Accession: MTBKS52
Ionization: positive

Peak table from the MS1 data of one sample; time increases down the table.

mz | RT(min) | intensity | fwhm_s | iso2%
110.019 | 13.01 | 2.8e1 | 21 | -
465.223 | 13.02 | 3.1e1 | 5 | -
158.967 | 13.02 | 3.1e1 | 8 | -
158.001 | 13.02 | 1.6e1 | 4 | -
595.329 | 13.02 | 7.1e0 | 3 | -
711.458 | 13.03 | 3.2e1 | 3 | -
140.994 | 13.03 | 3.2e1 | 11 | -
549.411 | 13.03 | 2.4e1 | 2 | -
466.209 | 13.03 | 2.0e1 | 5 | -
890.551 | 13.03 | 1.5e1 | 6 | -
473.335 | 13.03 | 9.2e0 | 3 | -
693.456 | 13.04 | 1.2e1 | 4 | -
141.962 | 13.05 | 3.5e1 | 4 | -
141.987 | 13.06 | 2.4e1 | 4 | -
241.890 | 13.06 | 2.0e1 | 5 | -
182.184 | 13.06 | 7.1e0 | 4 | -
115.968 | 13.06 | 2.3e1 | 3 | -
101.070 | 13.06 | 2.0e1 | 14 | -
429.315 | 13.06 | 1.6e1 | 5 | -
165.988 | 13.06 | 1.4e1 | 6 | -
153.958 | 13.06 | 1.0e1 | 4 | -
126.971 | 13.06 | 7.3e0 | 3 | -
100.013 | 13.07 | 2.0e1 | 13 | -
101.508 | 13.07 | 1.5e1 | 3 | -
128.952 | 13.07 | 1.3e1 | 3 | -
124.955 | 13.07 | 8.1e0 | 5 | -
182.970 | 13.08 | 3.1e1 | 6 | -
243.887 | 13.08 | 2.9e1 | 8 | -
366.370 | 13.09 | 4.5e1 | 3 | -
137.966 | 13.09 | 1.3e1 | 3 | -
635.444 | 13.09 | 7.1e0 | 4 | -
571.463 | 13.09 | 6.1e0 | 4 | -
115.964 | 13.10 | 2.1e1 | 3 | -
380.326 | 13.10 | 6.1e0 | 4 | -
350.331 | 13.11 | 1.0e1 | 4 | -
141.958 | 13.12 | 3.2e1 | 3 | -
115.967 | 13.13 | 3.3e1 | 24 | -
465.724 | 13.13 | 2.0e1 | 2 | -
101.011 | 13.13 | 1.0e1 | 4 | -
531.408 | 13.14 | 5.1e1 | 6 | -
896.497 | 13.14 | 1.1e1 | 4 | -
245.883 | 13.15 | 1.8e1 | 4 | -
183.970 | 13.15 | 6.1e0 | 2 | -
113.965 | 13.16 | 2.8e1 | 30 | -
223.991 | 13.16 | 2.2e1 | 5 | -
512.396 | 13.16 | 7.1e0 | 4 | -
140.998 | 13.17 | 3.2e1 | 8 | -
186.976 | 13.17 | 3.2e1 | 7 | -
158.963 | 13.17 | 3.7e1 | 9 | -
137.965 | 13.17 | 1.3e1 | 4 | -
101.067 | 13.17 | 1.0e1 | 4 | -
546.381 | 13.17 | 9.1e0 | 3 | -
353.264 | 13.18 | 2.2e1 | 4 | -
149.025 | 13.18 | 1.0e1 | 8 | -
184.986 | 13.20 | 5.2e1 | 8 | -
143.960 | 13.20 | 5.1e1 | 15 | -
101.507 | 13.20 | 1.4e1 | 8 | -
502.369 | 13.20 | 9.1e0 | 4 | -
366.373 | 13.21 | 5.5e1 | 15 | -
111.520 | 13.21 | 4.8e1 | 39 | -
117.959 | 13.23 | 1.4e1 | 8 | -
114.017 | 13.23 | 9.1e0 | 8 | -
570.452 | 13.23 | 1.5e1 | 3 | -
243.889 | 13.24 | 2.7e1 | 7 | -
241.889 | 13.25 | 2.0e1 | 4 | -
178.991 | 13.25 | 8.3e0 | 4 | -
435.244 | 13.26 | 2.6e1 | 6 | -
138.975 | 13.26 | 1.5e1 | 6 | -
125.968 | 13.26 | 1.0e1 | 8 | -
457.235 | 13.27 | 2.2e1 | 5 | -
100.012 | 13.27 | 1.8e1 | 7 | -
531.400 | 13.27 | 9.1e0 | 3 | -
101.071 | 13.28 | 1.9e1 | 4 | -
457.228 | 13.28 | 1.7e1 | 6 | -
258.902 | 13.28 | 1.2e1 | 6 | -
112.960 | 13.28 | 8.3e0 | 3 | -
128.955 | 13.28 | 8.2e0 | 3 | -
110.018 | 13.29 | 2.8e1 | 17 | -
130.967 | 13.29 | 8.1e0 | 7 | -
417.238 | 13.30 | 3.2e1 | 6 | -
338.273 | 13.30 | 1.9e1 | 7 | -
130.006 | 13.30 | 7.8e0 | 3 | -
165.990 | 13.31 | 2.3e1 | 4 | -
100.960 | 13.31 | 8.1e0 | 5 | -
137.964 | 13.33 | 1.6e1 | 5 | -
458.235 | 13.33 | 7.1e0 | 6 | -
141.981 | 13.34 | 3.4e1 | 5 | -
186.975 | 13.34 | 2.8e1 | 3 | -
284.912 | 13.34 | 1.0e1 | 5 | -
184.983 | 13.34 | 5.1e1 | 4 | -
487.348 | 13.34 | 2.5e1 | 5 | -
101.010 | 13.36 | 1.1e1 | 11 | -
394.353 | 13.36 | 7.1e0 | 6 | -
117.960 | 13.37 | 1.9e1 | 6 | -
353.267 | 13.39 | 2.7e1 | 5 | -
167.989 | 13.39 | 7.1e0 | 5 | -
143.959 | 13.39 | 4.4e1 | 6 | -
140.998 | 13.39 | 3.4e1 | 9 | -
149.023 | 13.39 | 8.1e0 | 4 | -
531.392 | 13.40 | 1.3e1 | 3 | -
114.016 | 13.40 | 8.1e0 | 5 | -
113.016 | 13.41 | 3.5e1 | 5 | -
340.358 | 13.41 | 2.5e1 | 4 | -
101.507 | 13.41 | 8.1e0 | 5 | -
491.174 | 13.42 | 1.1e1 | 3 | -
526.410 | 13.42 | 1.0e1 | 4 | -
100.957 | 13.43 | 9.1e0 | 7 | -
241.887 | 13.44 | 2.6e1 | 3 | -
113.966 | 13.45 | 1.9e1 | 2 | -
113.012 | 13.47 | 2.3e1 | 4 | -
142.987 | 13.47 | 1.7e1 | 6 | -
144.988 | 13.47 | 1.2e1 | 9 | -
153.958 | 13.47 | 9.1e0 | 5 | -
137.967 | 13.48 | 1.5e1 | 6 | -
182.189 | 13.48 | 8.1e0 | 4 | -
101.006 | 13.48 | 7.1e0 | 4 | -
284.915 | 13.50 | 1.4e1 | 6 | -
438.383 | 13.50 | 1.1e1 | 4 | -
128.954 | 13.50 | 7.1e0 | 7 | -
337.277 | 13.51 | 5.4e1 | 8 | -
186.979 | 13.51 | 3.3e1 | 6 | -
165.988 | 13.52 | 1.9e1 | 3 | -
102.507 | 13.52 | 6.1e0 | 4 | -
834.604 | 13.53 | 1.7e1 | 7 | -
111.120 | 13.53 | 9.1e0 | 7 | -
111.981 | 13.54 | 1.3e1 | 4 | -
509.287 | 13.56 | 2.1e1 | 4 | -
207.013 | 13.56 | 7.1e0 | 3 | -
271.092 | 13.57 | 2.8e1 | 4 | -
537.180 | 13.57 | 2.8e1 | 4 | -
125.967 | 13.57 | 1.1e1 | 7 | -
304.972 | 13.58 | 2.8e1 | 3 | -
113.964 | 13.58 | 1.6e1 | 3 | -
536.193 | 13.59 | 2.9e1 | 8 | -
680.157 | 13.59 | 8.1e0 | 7 | -
153.965 | 13.59 | 7.1e0 | 4 | -
506.260 | 13.60 | 3.6e1 | 7 | -
182.970 | 13.60 | 3.6e1 | 6 | -
115.965 | 13.60 | 2.6e1 | 5 | -
291.608 | 13.60 | 2.4e1 | 5 | -
628.482 | 13.60 | 9.6e0 | 5 | -
156.990 | 13.60 | 7.1e0 | 3 | -
948.500 | 13.61 | 1.0e1 | 3 | -
269.094 | 13.61 | 7.1e0 | 5 | -
511.218 | 13.61 | 2.8e1 | 6 | -
511.735 | 13.61 | 1.7e1 | 6 | -
1024.459 | 13.61 | 8.1e0 | 4 | -
582.192 | 13.61 | 6.1e0 | 6 | -
537.188 | 13.62 | 5.2e1 | 6 | -
711.199 | 13.62 | 2.9e1 | 5 | -
112.514 | 13.62 | 2.3e1 | 5 | -
271.091 | 13.63 | 3.3e1 | 4 | -
987.519 | 13.63 | 2.7e1 | 3 | -
1022.448 | 13.63 | 1.9e1 | 5 | -
144.984 | 13.63 | 1.2e1 | 4 | -
101.010 | 13.63 | 1.0e1 | 9 | -
780.303 | 13.63 | 7.1e0 | 4 | -
141.980 | 13.64 | 4.7e1 | 5 | -
186.984 | 13.65 | 2.7e1 | 4 | -
165.987 | 13.65 | 1.6e1 | 5 | -
313.263 | 13.66 | 2.8e1 | 13 | -
241.890 | 13.66 | 1.7e1 | 3 | -
467.251 | 13.67 | 1.3e1 | 4 | -
142.993 | 13.68 | 2.1e1 | 13 | -
223.991 | 13.68 | 1.8e1 | 4 | -
137.965 | 13.68 | 1.3e1 | 9 | -
848.636 | 13.69 | 7.1e0 | 4 | -
153.954 | 13.70 | 9.1e0 | 6 | -
182.191 | 13.70 | 8.8e0 | 5 | -
117.965 | 13.71 | 1.6e1 | 5 | -
424.369 | 13.71 | 9.7e0 | 6 | -
243.887 | 13.72 | 4.3e1 | 18 | -
182.965 | 13.73 | 3.3e1 | 18 | -
244.886 | 13.73 | 1.2e1 | 4 | -
100.956 | 13.73 | 1.1e1 | 4 | -
141.989 | 13.74 | 3.4e1 | 6 | -
113.965 | 13.75 | 1.7e1 | 3 | -
101.505 | 13.76 | 1.2e1 | 10 | -
443.326 | 13.76 | 1.0e1 | 7 | -
149.020 | 13.76 | 8.1e0 | 3 | -
100.012 | 13.77 | 2.1e1 | 13 | -
156.994 | 13.77 | 1.1e1 | 4 | -
186.981 | 13.78 | 3.4e1 | 6 | -
336.320 | 13.78 | 2.0e1 | 4 | -
183.968 | 13.78 | 9.1e0 | 7 | -
284.914 | 13.79 | 1.6e1 | 9 | -
790.582 | 13.79 | 1.2e1 | 7 | -
435.251 | 13.79 | 1.1e1 | 3 | -
223.986 | 13.80 | 1.9e1 | 9 | -
141.962 | 13.81 | 3.3e1 | 4 | -
421.342 | 13.81 | 1.0e1 | 5 | -
408.371 | 13.81 | 9.7e0 | 5 | -
115.967 | 13.82 | 3.5e1 | 15 | -
524.363 | 13.82 | 3.0e1 | 5 | -
256.919 | 13.83 | 1.1e1 | 5 | -
818.611 | 13.83 | 8.1e0 | 4 | -
113.016 | 13.83 | 3.6e1 | 41 | -
443.339 | 13.83 | 1.8e1 | 4 | -
117.961 | 13.83 | 1.5e1 | 7 | -
482.408 | 13.83 | 1.3e1 | 5 | -
